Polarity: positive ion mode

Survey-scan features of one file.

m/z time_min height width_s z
444.357 15.91 7.9e1 16 -
403.311 15.91 5.0e1 6 -
444.456 15.91 5.0e1 7 -
402.306 15.91 4.8e1 6 -
336.298 15.91 4.2e1 5 -
528.552 15.92 1.9e2 36 -
514.437 15.92 1.6e2 11 -
486.402 15.92 1.2e2 5 -
454.371 15.92 1.1e2 3 -
553.420 15.92 8.4e1 4 -
398.374 15.92 8.2e1 12 -
457.460 15.92 7.8e1 21 -
724.657 15.92 6.8e1 4 -
430.344 15.92 6.2e1 6 -
378.321 15.92 5.4e1 3 -
380.216 15.92 4.9e1 4 -
416.331 15.92 4.9e1 6 -
283.280 15.92 4.0e1 3 -
436.388 15.93 2.0e2 12 -
545.492 15.93 1.8e2 8 -
645.615 15.93 1.6e2 43 -
501.419 15.93 1.5e2 5 -
433.354 15.93 1.4e2 7 -
472.491 15.93 9.6e1 32 -
687.663 15.93 9.1e1 19 -
471.369 15.93 8.6e1 5 -
413.383 15.93 8.6e1 6 -
514.536 15.94 1.5e2 35 -
512.417 15.94 1.4e2 9 -
669.611 15.94 8.9e1 9 -
383.341 15.94 8.5e1 11 -
701.670 15.94 6.2e1 5 -
418.344 15.94 5.7e1 9 -
387.273 15.94 5.6e1 8 -
142.994 15.94 5.2e1 6 -
745.571 15.94 4.5e1 5 -
440.426 15.95 1.8e2 3 -
460.390 15.95 1.6e2 46 -
684.633 15.95 1.5e2 4 -
702.553 15.95 1.2e2 6 1
442.437 15.95 1.1e2 4 -
415.310 15.95 8.4e1 9 -
529.559 15.95 7.5e1 24 -
339.276 15.95 6.5e1 5 -
329.291 15.95 4.9e1 6 -
599.539 15.96 1.8e2 18 -
582.492 15.96 1.3e2 2 -
699.639 15.96 7.8e1 6 -
397.354 15.97 1.1e2 5 -
380.327 15.97 1.0e2 6 -
407.347 15.97 9.5e1 9 -
414.405 15.97 8.6e1 13 -
525.399 15.97 7.7e1 9 -
543.574 15.97 6.6e1 9 -
670.619 15.97 2.0e2 58 -
654.600 15.97 1.9e2 15 -
513.420 15.97 1.2e2 9 -
377.304 15.97 1.2e2 5 -
335.284 15.97 1.2e2 12 -
598.630 15.97 1.1e2 7 -
282.284 15.97 1.1e2 7 -
458.379 15.97 8.9e1 3 -
689.682 15.97 8.1e1 11 -
429.323 15.97 7.8e1 3 -
483.375 15.97 7.5e1 4 -
395.352 15.97 7.3e1 5 -
693.704 15.97 4.9e1 5 -
356.327 15.97 4.8e1 6 -
514.445 15.98 1.7e2 11 -
698.636 15.98 1.6e2 4 -
409.360 15.98 1.3e2 98 -
555.462 15.98 9.0e1 7 -
455.340 15.98 6.9e1 4 -
706.721 15.98 6.0e1 3 -
370.354 15.98 4.5e1 4 -
503.439 15.99 1.8e2 8 -
485.496 15.99 1.4e2 17 -
352.313 15.99 9.6e1 6 -
730.721 15.99 4.9e1 3 -
443.343 16.00 1.1e2 9 -
419.344 16.00 1.0e2 4 -
367.308 16.00 9.9e1 11 -
402.311 16.00 5.1e1 4 -
698.625 16.01 1.9e2 32 -
629.582 16.01 1.6e2 51 -
439.401 16.01 1.6e2 5 -
455.439 16.01 1.4e2 6 -
714.687 16.01 1.1e2 7 -
677.679 16.01 9.8e1 11 -
583.483 16.01 9.2e1 4 -
149.030 16.01 9.0e1 55 -
364.280 16.01 6.1e1 4 -
102.094 16.01 5.2e1 5 -
573.519 16.02 2.0e2 10 -
684.623 16.02 1.7e2 6 -
643.597 16.02 1.3e2 5 -
363.279 16.02 1.3e2 10 -
657.603 16.02 1.3e2 6 -
675.654 16.02 1.1e2 6 -
353.293 16.02 1.1e2 4 -
527.428 16.02 9.9e1 5 -
746.583 16.02 8.6e1 4 -
701.676 16.02 6.8e1 5 -
378.315 16.02 6.7e1 6 -
422.377 16.02 1.7e2 52 -
611.640 16.02 1.3e2 6 -
499.404 16.02 1.3e2 49 -
432.364 16.02 8.8e1 55 -
458.471 16.02 8.1e1 9 -
703.548 16.02 7.4e1 3 -
384.365 16.02 6.1e1 13 -
542.568 16.03 1.8e2 56 -
556.584 16.03 1.5e2 10 -
446.377 16.03 1.3e2 4 -
405.337 16.03 6.9e1 8 -
329.298 16.03 4.3e1 6 -
453.414 16.04 2.0e2 23 -
651.661 16.04 1.4e2 23 -
353.296 16.04 1.3e2 22 -
458.372 16.04 9.2e1 18 -
718.705 16.04 7.6e1 3 -
714.585 16.04 6.9e1 7 -
740.686 16.04 5.9e1 4 -
284.921 16.04 5.2e1 7 -
329.291 16.04 4.5e1 7 -
499.510 16.05 1.8e2 8 -
427.393 16.05 1.5e2 7 -
454.369 16.05 1.4e2 7 -
641.582 16.05 1.2e2 3 -
394.352 16.05 1.1e2 11 -
481.352 16.05 6.2e1 3 -
400.400 16.05 5.6e1 5 -
1026.920 16.05 4.5e1 4 -
327.273 16.05 4.4e1 5 -
613.563 16.06 1.5e2 3 -
434.380 16.06 1.3e2 6 -
471.479 16.06 1.0e2 23 -
653.571 16.06 9.4e1 4 -
716.701 16.06 8.8e1 14 -
711.621 16.06 6.0e1 5 -
470.364 16.06 5.6e1 8 -
402.303 16.06 5.5e1 9 -
571.490 16.07 1.7e2 15 -
627.562 16.07 1.4e2 15 -
643.585 16.07 1.4e2 3 -
500.426 16.07 1.4e2 9 -
365.293 16.07 1.3e2 32 -
427.400 16.07 1.2e2 6 -
341.938 16.07 8.4e1 21 -
395.344 16.07 7.0e1 9 -
369.324 16.07 5.8e1 14 -
343.302 16.07 5.7e1 6 -
666.652 16.07 2.0e2 5 -
420.363 16.07 1.1e2 28 -
368.322 16.07 7.7e1 9 -
351.282 16.07 5.9e1 5 -
145.962 16.07 4.2e1 5 -
741.677 16.07 3.8e1 4 -
473.383 16.08 1.6e2 26 -
638.558 16.08 1.1e2 13 -
428.417 16.08 9.2e1 6 -
700.562 16.08 8.0e1 5 -
429.324 16.08 7.8e1 4 -
637.643 16.09 1.6e2 19 -
501.422 16.09 1.4e2 3 -
182.979 16.09 1.1e2 4 -
471.367 16.09 1.0e2 4 -
680.701 16.09 8.8e1 3 -
405.329 16.09 7.6e1 7 -
732.722 16.09 5.5e1 6 -
704.547 16.09 5.1e1 4 -
456.349 16.09 4.1e1 3 -
615.572 16.10 1.7e2 5 -
649.647 16.10 1.7e2 40 -
584.610 16.10 1.5e2 3 -
500.416 16.10 1.5e2 8 -
690.684 16.10 1.4e2 31 -
712.649 16.10 1.3e2 16 -
652.575 16.10 1.2e2 8 -
612.650 16.10 9.8e1 5 -
511.399 16.10 7.9e1 4 -
351.277 16.10 7.5e1 10 -
417.322 16.10 6.7e1 5 -
748.609 16.10 5.8e1 5 -
411.368 16.11 1.6e2 49 -
659.632 16.11 1.3e2 25 -
446.365 16.11 1.2e2 2 -
412.386 16.11 1.2e2 8 -
419.339 16.11 1.1e2 18 -
541.436 16.11 1.0e2 3 -
469.359 16.11 8.4e1 4 -
102.095 16.11 4.6e1 5 -
243.890 16.11 4.6e1 5 -
557.482 16.12 1.7e2 27 -
527.435 16.12 1.3e2 3 -
673.646 16.12 1.2e2 18 -
699.635 16.12 8.6e1 4 -
741.442 16.12 6.8e1 4 -
701.680 16.12 6.2e1 8 -
738.669 16.12 5.7e1 6 -
